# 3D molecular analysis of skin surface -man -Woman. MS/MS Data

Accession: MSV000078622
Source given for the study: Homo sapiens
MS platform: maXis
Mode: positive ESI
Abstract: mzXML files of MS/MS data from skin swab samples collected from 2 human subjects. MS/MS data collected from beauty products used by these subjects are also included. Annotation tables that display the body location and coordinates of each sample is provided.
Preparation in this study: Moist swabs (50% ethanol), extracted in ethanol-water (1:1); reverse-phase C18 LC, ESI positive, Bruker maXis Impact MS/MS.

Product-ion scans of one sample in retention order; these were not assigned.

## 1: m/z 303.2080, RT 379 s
STRONG (over 25%): 159.1168, 170.0303, 203.1719, 211.0636, 229.2011, 247.2156, 260.1751, 261.1773, 262.1899, 271.2102, 285.1812, 289.2175, 301.1775
MEDIUM (5 to 25%): 268.1615

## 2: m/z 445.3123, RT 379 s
STRONG (over 25%): 191.1784, 229.1529, 243.1776, 249.1371, 264.7576, 267.1101, 273.0286, 297.0186, 309.9928, 362.8908, 371.1819, 397.1204, 419.1794, 426.2609

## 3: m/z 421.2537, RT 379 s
STRONG (over 25%): 139.1068, 149.0264, 212.0969, 216.1498, 221.0540, 229.1619, 231.1240, 321.1433, 357.1710, 358.8464, 358.8992, 376.8965, 377.9054, 419.1468

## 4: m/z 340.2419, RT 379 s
STRONG (over 25%): 113.9596, 163.0742, 219.0645, 226.1178, 251.0850, 280.1232, 322.3578, 337.8989

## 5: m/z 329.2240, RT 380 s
STRONG (over 25%): 269.1877, 327.1897, 327.2564
MEDIUM (5 to 25%): 91.0608, 93.0693, 121.0947, 160.1174, 260.9221, 267.1674, 271.1945, 289.1427, 290.1422, 297.0255, 310.2627

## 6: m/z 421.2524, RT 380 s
STRONG (over 25%): 146.9809, 168.1932, 199.1673, 207.0503, 231.2118, 253.1228, 260.1770, 275.2360, 301.1790, 321.1408, 332.2136, 363.9417, 406.3449, 419.3832

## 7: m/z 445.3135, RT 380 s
STRONG (over 25%): 134.9995, 192.9903, 203.9072, 229.1572, 242.9171, 243.9447, 253.0342, 255.0004, 271.1087, 312.1969, 358.8691, 358.9860, 388.1313, 443.2245

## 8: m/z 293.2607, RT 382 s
STRONG (over 25%): 125.0948, 160.1315, 191.0905, 203.1068, 273.2212
MEDIUM (5 to 25%): 122.1018, 140.1037, 158.9638, 161.1294, 232.2205, 236.1974, 255.1403, 291.1532, 291.1939

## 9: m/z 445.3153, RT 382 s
STRONG (over 25%): 229.1573, 231.1786, 236.8983, 236.9871, 239.1438, 241.1576, 258.1526, 265.9668, 281.2301, 340.2330, 360.8698, 440.2471, 443.2205, 443.3042

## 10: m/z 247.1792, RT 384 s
STRONG (over 25%): 216.1295, 229.1571, 230.1579
MEDIUM (5 to 25%): 122.1019, 123.1164, 198.0289, 205.1651, 207.1249, 207.1812, 207.2309, 208.1399, 226.1539, 229.1943, 245.1861

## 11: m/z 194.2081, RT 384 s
STRONG (over 25%): 95.0280, 95.0907, 109.0996, 110.1035, 111.0241, 120.0297, 122.0469, 122.1085, 123.1154, 124.1200, 135.1146, 137.1315, 154.0724
MEDIUM (5 to 25%): 91.0523

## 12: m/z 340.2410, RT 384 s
STRONG (over 25%): 135.0048, 148.0128, 171.0517, 207.1755, 219.9638, 222.0374, 260.0648, 284.1172, 299.1900, 301.1999, 329.7305, 330.2473, 330.7466, 338.2321

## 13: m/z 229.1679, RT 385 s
STRONG (over 25%): 128.9792, 133.1019, 143.0850, 144.9209, 151.1106, 153.1241, 154.1317, 171.0908, 175.1487, 187.1068, 187.9787, 209.1545, 227.1535
MEDIUM (5 to 25%): 158.9689

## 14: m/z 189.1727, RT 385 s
STRONG (over 25%): 103.9613, 105.0708, 107.0866, 116.0595, 118.0729, 119.0846, 133.1027, 135.1134, 145.1006, 146.0933, 147.1145, 149.9364, 161.1304, 174.1416

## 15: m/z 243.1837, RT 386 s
STRONG (over 25%): 128.9995, 129.0718, 130.9481, 131.0893, 153.1254, 159.0793, 171.1168, 172.1177, 198.9961, 200.1008, 200.1571, 220.1380, 227.1574, 227.1934

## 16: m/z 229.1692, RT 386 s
STRONG (over 25%): 91.0532, 105.0678, 107.0803, 139.0811, 143.0870, 149.1356, 153.1229, 161.0932, 177.1266, 181.9549, 189.1717, 209.1514, 210.1657, 227.0825

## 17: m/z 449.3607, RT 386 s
STRONG (over 25%): 229.1559, 243.1712, 261.1832
MEDIUM (5 to 25%): 227.9228, 230.1582, 231.1766, 232.1842, 244.1344, 244.1740, 317.2058
WEAK (up to 5%): 147.0751, 232.9215, 247.1670, 264.9262

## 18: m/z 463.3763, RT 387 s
STRONG (over 25%): 243.1717, 244.1748
MEDIUM (5 to 25%): 75.1022, 156.0968, 229.1531, 231.1689, 253.1562, 256.1552, 261.1796, 268.1520, 284.2011, 351.7394, 361.2101, 363.7293

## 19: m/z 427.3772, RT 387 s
STRONG (over 25%): 207.1748, 221.1883
MEDIUM (5 to 25%): 106.0676, 123.0823, 123.1123, 125.1015, 149.1310, 189.1636, 203.1777, 208.1744, 224.9317, 297.1765, 385.1814, 401.3588

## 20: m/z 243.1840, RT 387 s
STRONG (over 25%): 116.0015, 128.0587, 143.0798, 161.9632, 163.1403, 176.0741, 191.7677, 201.1620, 201.1817, 203.1804, 225.1584, 241.1341, 241.1637
MEDIUM (5 to 25%): 199.1167

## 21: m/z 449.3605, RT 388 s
STRONG (over 25%): 229.1552, 231.1731, 243.1738
MEDIUM (5 to 25%): 105.0678, 147.0774, 175.1079, 230.1595, 243.1342, 244.1755, 247.1646, 261.1794, 263.2026, 287.2009, 390.1331

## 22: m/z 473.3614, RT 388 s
STRONG (over 25%): 243.1722, 253.1567, 254.1577
MEDIUM (5 to 25%): 240.8869, 243.2056, 244.1436, 255.1585, 270.9908, 271.1663, 290.1557, 350.2466, 361.7130, 377.7237, 452.2259

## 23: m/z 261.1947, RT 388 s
STRONG (over 25%): 119.0888, 193.2032, 200.1288, 203.1782, 221.1910, 243.1702, 259.0877
MEDIUM (5 to 25%): 105.0699, 204.1857, 221.1516, 222.1971, 230.1088, 245.1800, 259.1765

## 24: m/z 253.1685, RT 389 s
STRONG (over 25%): 100.0824, 109.0994, 123.1185, 137.1305, 177.1596, 193.1921, 194.1959, 197.0333, 207.2107, 213.9295, 217.1916, 226.1628, 235.2053, 251.1576

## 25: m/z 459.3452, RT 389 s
STRONG (over 25%): 229.1562, 230.1587, 253.1566, 254.1593
MEDIUM (5 to 25%): 231.1732, 232.1780, 239.9953, 241.1558, 243.1730, 271.1658, 374.9677, 398.2395, 401.9568, 456.8372

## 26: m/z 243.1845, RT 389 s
STRONG (over 25%): 142.0725, 143.0822, 144.0884, 155.0866, 157.1065, 158.9563, 159.0667, 200.1514, 201.1717, 202.1324, 203.1776, 205.0396, 241.1681, 241.1990

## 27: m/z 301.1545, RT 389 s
STRONG (over 25%): 256.1488, 258.0439, 260.0455, 261.1826, 262.0290, 272.8414, 285.2788, 299.1106
MEDIUM (5 to 25%): 164.9856, 204.1061, 238.1432, 244.1872, 258.2549, 265.1626

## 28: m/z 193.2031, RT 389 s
STRONG (over 25%): 97.1011, 105.0658, 109.1012, 110.1076, 121.0968, 123.1147, 135.1128, 137.1315, 182.1052, 185.0979
MEDIUM (5 to 25%): 107.0821, 119.0821, 146.0921, 171.0985

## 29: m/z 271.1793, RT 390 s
STRONG (over 25%): 229.1553, 231.1764
MEDIUM (5 to 25%): 97.1364, 158.9638, 197.0919, 220.9151, 230.1599, 248.1708, 251.2018, 253.1496, 253.2008, 256.2698, 269.1858, 269.2151

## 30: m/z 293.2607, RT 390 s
STRONG (over 25%): 98.0957, 112.0727, 118.0810, 121.1012, 142.1208, 160.1298, 230.9971, 251.1481, 253.1614, 254.1604, 260.1778, 271.1776, 273.2129, 277.1639

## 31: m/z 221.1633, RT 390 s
STRONG (over 25%): 93.0712, 133.0949, 147.1160, 163.1480, 177.1345, 191.0025, 203.1806
MEDIUM (5 to 25%): 95.0473, 107.0844, 123.1153, 159.0867, 163.1098, 165.1364, 204.1789

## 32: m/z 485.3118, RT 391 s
STRONG (over 25%): 227.1214, 249.1435, 253.1592, 255.1689, 266.0739, 267.1623, 302.1640, 307.8631, 329.8605, 340.0751, 471.2429, 478.4970, 482.2082, 483.2836

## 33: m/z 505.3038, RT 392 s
STRONG (over 25%): 226.9594, 263.1219, 271.0783, 288.9165, 299.1175, 301.1479, 301.2135, 307.2244, 315.1782, 369.1912, 394.9940, 417.9541, 459.1663, 485.2889

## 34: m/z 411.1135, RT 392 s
STRONG (over 25%): 136.0053, 164.9140, 207.1792, 287.1301, 288.9604, 296.9466, 323.2301, 323.9388, 330.1495, 359.2197, 361.0132, 375.1371, 386.2597
MEDIUM (5 to 25%): 207.2193

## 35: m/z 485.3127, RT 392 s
STRONG (over 25%): 132.9893, 206.9072, 218.9291, 270.9711, 287.1807, 290.9086, 350.9634, 374.9868, 410.2327, 441.3121, 442.8349, 452.2427, 482.2779, 483.3185

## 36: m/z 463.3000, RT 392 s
STRONG (over 25%): 111.0072, 218.8555, 270.9875, 331.1844, 369.0688, 381.9272, 384.1509, 392.9284, 398.9107, 403.2463, 417.8891, 421.3332, 461.0893, 461.3092

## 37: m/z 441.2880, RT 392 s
STRONG (over 25%): 148.9754, 221.1960, 226.9414, 233.1522, 242.1610, 329.2246, 343.8391, 359.2008, 369.1874, 371.9874, 419.3017, 424.0618, 431.7753, 438.2368

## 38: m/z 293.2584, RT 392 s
STRONG (over 25%): 160.1320, 161.1362, 249.2157, 251.1386, 253.1579
MEDIUM (5 to 25%): 111.9777, 142.1222, 155.0345, 194.9579, 205.0538, 226.9444, 249.1434, 273.2161

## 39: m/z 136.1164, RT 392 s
STRONG (over 25%): 91.0570, 95.0822, 107.0736, 117.9577, 121.0912, 133.0650, 134.0790, 134.1160

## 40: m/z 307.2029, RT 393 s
STRONG (over 25%): 176.1136, 247.2030, 253.0466, 259.8688, 305.1600, 305.2430
MEDIUM (5 to 25%): 128.9519, 147.1135, 224.0311, 230.8820, 249.1464, 251.1426, 261.1759, 276.7365

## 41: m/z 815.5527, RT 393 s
STRONG (over 25%): 170.0951, 226.9473, 243.1154, 270.9906, 274.9454, 315.1780, 362.9210, 391.1829, 394.9937, 478.7577, 505.2900, 658.8389, 729.3854, 742.9541

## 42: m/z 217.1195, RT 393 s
STRONG (over 25%): 115.9436, 133.0626, 147.1135, 148.0175, 159.0784, 159.0941, 173.0978, 174.1282, 178.0093, 193.9533

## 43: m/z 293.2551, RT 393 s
STRONG (over 25%): 160.1299
MEDIUM (5 to 25%): 98.0937, 158.0493, 160.1626, 161.1398, 181.0433, 251.1416, 253.1509, 253.2208, 269.1529, 273.2194, 274.2219, 291.1630, 291.2275

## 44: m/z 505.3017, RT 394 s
STRONG (over 25%): 147.1111, 197.0415, 206.2178, 231.1027, 251.1322, 259.9233, 271.0796, 272.0835, 279.1515, 299.1587, 437.8826, 467.8105, 483.2438, 486.3588

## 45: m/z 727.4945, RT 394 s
STRONG (over 25%): 202.0813, 236.9684, 306.9697, 308.9495, 311.9189, 356.9189, 376.9311, 429.0299, 434.8773, 491.9256, 518.9650, 642.3809, 643.3587, 669.4225

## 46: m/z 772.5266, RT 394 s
STRONG (over 25%): 135.0040, 206.9357, 227.9616, 302.9979, 305.1422, 328.0052, 382.9932, 413.2646, 419.0611, 436.2644, 505.2856, 646.7598, 706.0240, 732.1466

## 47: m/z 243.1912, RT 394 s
STRONG (over 25%): 107.0863, 130.0841, 143.0820, 146.0967, 147.0844, 155.0840, 159.1191, 161.0930, 167.0852, 182.0029, 185.1410, 187.1499, 230.1658, 241.1770

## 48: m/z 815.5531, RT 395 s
STRONG (over 25%): 215.0890, 226.9621, 271.1477, 293.1831, 375.1636, 394.8630, 404.2453, 474.9468, 533.0060, 588.0017, 724.9869, 729.4006, 734.4415, 772.1700

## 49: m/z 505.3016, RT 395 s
STRONG (over 25%): 90.9752, 238.0385, 238.8835, 260.9443, 263.1410, 271.0785, 287.1432, 331.2021, 354.2173, 400.1471, 437.1872, 443.2239
MEDIUM (5 to 25%): 358.8422, 503.7523

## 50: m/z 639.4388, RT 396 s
STRONG (over 25%): 169.0792, 259.1185, 288.1589, 329.2205, 335.2008, 337.2148, 354.2059, 363.2766, 526.8953, 553.3018, 554.2943, 573.3585, 600.3694, 603.1077

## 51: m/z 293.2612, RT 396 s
STRONG (over 25%): 91.0549, 140.1001, 160.1320, 273.2173
MEDIUM (5 to 25%): 119.0840, 142.1196, 158.1242, 158.9610, 189.1696, 226.9560, 249.9194, 253.1593, 274.2263, 291.2339

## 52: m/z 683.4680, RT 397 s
STRONG (over 25%): 135.0066, 186.0841, 228.1324, 241.9343, 271.1669, 292.2499, 301.7033, 325.9142, 329.2490, 363.1629, 391.1860, 416.8432, 439.1608, 557.3013

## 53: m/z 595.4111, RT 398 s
STRONG (over 25%): 111.0405, 155.0663, 241.9622, 280.9890, 285.0629, 291.2337, 293.1554, 377.2007, 391.9177, 460.8636, 492.8562, 510.2749, 523.3018, 593.1797

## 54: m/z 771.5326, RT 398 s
STRONG (over 25%): 102.0666, 311.3001, 335.1203, 369.9590, 413.3406, 418.9054, 482.2198, 505.2711, 635.8243, 725.9451, 726.9212, 727.0553, 750.0853, 768.1764

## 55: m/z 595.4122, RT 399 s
STRONG (over 25%): 127.0335, 170.0842, 230.1170, 353.2061, 355.2133, 362.9502, 372.9115, 380.3410, 465.3034, 468.8899, 511.1828, 525.3015, 535.9257, 547.7921

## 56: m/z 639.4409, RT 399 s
STRONG (over 25%): 188.0706, 283.2614, 307.2338, 330.2062, 332.9599, 353.0714, 375.1936, 402.0391, 428.3530, 470.3301, 553.2982, 555.4047, 595.5853, 596.1439

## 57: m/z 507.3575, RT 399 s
STRONG (over 25%): 267.1723, 271.0735, 272.0783, 341.1902, 421.2378, 449.7902, 505.2772
MEDIUM (5 to 25%): 226.0751, 235.1243, 265.1551, 268.1704, 450.7825, 464.0896, 505.4496

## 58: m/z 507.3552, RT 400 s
STRONG (over 25%): 225.0680, 239.1320, 263.7895, 265.1527, 267.1720, 267.2034, 268.1736, 271.0782, 278.7850, 335.1673, 344.1257, 463.3268, 495.7178, 505.2812

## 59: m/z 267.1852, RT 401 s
STRONG (over 25%): 98.9921, 147.1178, 157.0996, 209.1201, 210.1128, 229.1528, 265.1575
MEDIUM (5 to 25%): 137.1372, 156.9724, 194.1356, 225.1665, 247.1677, 252.2298, 253.2136

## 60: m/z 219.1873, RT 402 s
STRONG (over 25%): 137.1326, 162.9643, 185.0944, 201.1606, 203.1752, 204.1891, 217.1041
MEDIUM (5 to 25%): 109.0989, 119.0946, 121.1007, 133.0966, 163.1117, 202.1696, 205.8887
